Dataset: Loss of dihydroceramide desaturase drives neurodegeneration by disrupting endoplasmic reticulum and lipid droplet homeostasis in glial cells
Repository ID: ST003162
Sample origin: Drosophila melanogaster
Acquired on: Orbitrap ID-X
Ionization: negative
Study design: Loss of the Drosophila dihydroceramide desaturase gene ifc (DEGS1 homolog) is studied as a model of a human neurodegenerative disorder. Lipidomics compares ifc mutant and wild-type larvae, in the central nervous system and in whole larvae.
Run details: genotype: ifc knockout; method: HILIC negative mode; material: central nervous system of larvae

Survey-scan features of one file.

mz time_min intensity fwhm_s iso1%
235.954 1.51 3.5e3 11 -
117.046 1.51 2.6e3 20 -
99.926 1.54 2.5e4 9 -
165.016 1.54 9.7e3 9 -
132.020 1.54 7.0e3 15 -
121.028 1.54 6.0e3 13 -
123.902 1.54 5.8e3 7 -
109.942 1.54 5.7e3 11 -
118.926 1.54 4.5e3 11 -
101.024 1.54 3.6e3 11 -
103.003 1.54 2.7e3 14 -
115.040 1.54 2.1e3 18 -
157.051 1.57 6.9e3 27 -
112.004 1.57 6.5e3 16 -
110.940 1.57 5.6e3 7 -
108.020 1.57 5.0e3 30 -
100.926 1.57 4.9e3 11 -
115.030 1.57 2.7e3 16 -
357.938 1.57 2.4e3 9 -
100.934 1.57 2.3e3 29 -
176.046 1.57 2.2e3 13 -
112.040 1.57 2.2e3 25 -
160.015 1.57 2.0e3 13 -
264.944 1.57 2.0e3 9 -
689.564 1.60 2.2e4 16 59
273.076 1.60 1.7e4 9 -
198.954 1.60 6.2e3 21 -
115.921 1.60 4.1e3 11 -
161.913 1.60 3.5e3 11 -
73.504 1.60 3.1e3 13 -
72.993 1.60 2.4e3 16 -
73.503 1.60 2.1e3 9 -
87.009 1.63 2.7e4 9 -
92.025 1.63 2.5e4 13 -
633.500 1.63 2.1e4 11 33
311.169 1.63 1.7e4 19 -
168.050 1.63 6.9e3 11 -
137.035 1.63 4.3e3 16 -
818.559 1.63 2.9e3 14 -
120.020 1.63 2.7e3 11 -
199.061 1.63 2.7e3 25 -
135.943 1.66 2.4e4 11 14
139.007 1.66 9.5e3 16 -
127.075 1.66 9.1e3 7 -
117.019 1.66 8.1e3 13 -
132.020 1.66 7.6e3 14 -
339.200 1.66 6.9e3 25 -
123.902 1.66 6.6e3 7 -
171.063 1.66 6.3e3 7 -
297.153 1.66 6.2e3 19 22
162.031 1.66 6.2e3 20 -
93.008 1.66 5.9e3 16 -
154.947 1.66 4.8e3 14 -
132.056 1.66 4.6e3 18 -
142.041 1.66 4.5e3 11 -
107.024 1.66 4.4e3 27 -
98.967 1.66 4.4e3 14 -
92.024 1.66 4.4e3 9 -
97.931 1.66 3.9e3 11 -
114.019 1.66 3.7e3 7 -
277.129 1.66 3.6e3 21 -
162.067 1.66 3.4e3 13 -
239.140 1.66 3.2e3 18 -
162.982 1.66 3.2e3 30 -
146.036 1.66 3.2e3 13 -
156.056 1.66 3.1e3 14 -
125.035 1.66 3.1e3 22 -
215.092 1.66 2.9e3 25 -
160.051 1.66 2.7e3 19 -
259.119 1.66 2.7e3 12 -
102.019 1.66 2.6e3 23 -
125.900 1.66 2.6e3 32 -
241.997 1.66 2.5e3 14 -
170.036 1.66 2.4e3 18 -
149.035 1.66 2.4e3 9 -
163.026 1.66 2.4e3 11 -
241.072 1.66 2.4e3 29 -
88.988 1.66 2.2e3 7 -
115.939 1.66 2.2e3 12 -
121.041 1.69 2.5e4 179 8
95.025 1.69 2.0e4 34 -
118.927 1.69 1.9e4 16 -
143.035 1.69 1.9e4 20 -
325.185 1.69 1.8e4 19 -
117.927 1.69 1.7e4 18 -
120.057 1.69 1.2e4 14 -
288.779 1.69 1.1e4 12 -
148.051 1.69 9.1e3 16 -
181.052 1.69 7.0e3 18 -
145.050 1.69 6.6e3 14 -
94.013 1.69 6.5e3 7 -
90.009 1.69 6.1e3 25 -
84.009 1.69 5.9e3 11 -
116.933 1.69 5.7e3 21 -
238.109 1.69 5.4e3 19 -
143.036 1.69 5.1e3 19 -
172.958 1.69 4.9e3 11 -
119.024 1.69 4.5e3 34 -
122.036 1.69 4.4e3 14 -
72.993 1.69 4.3e3 12 -
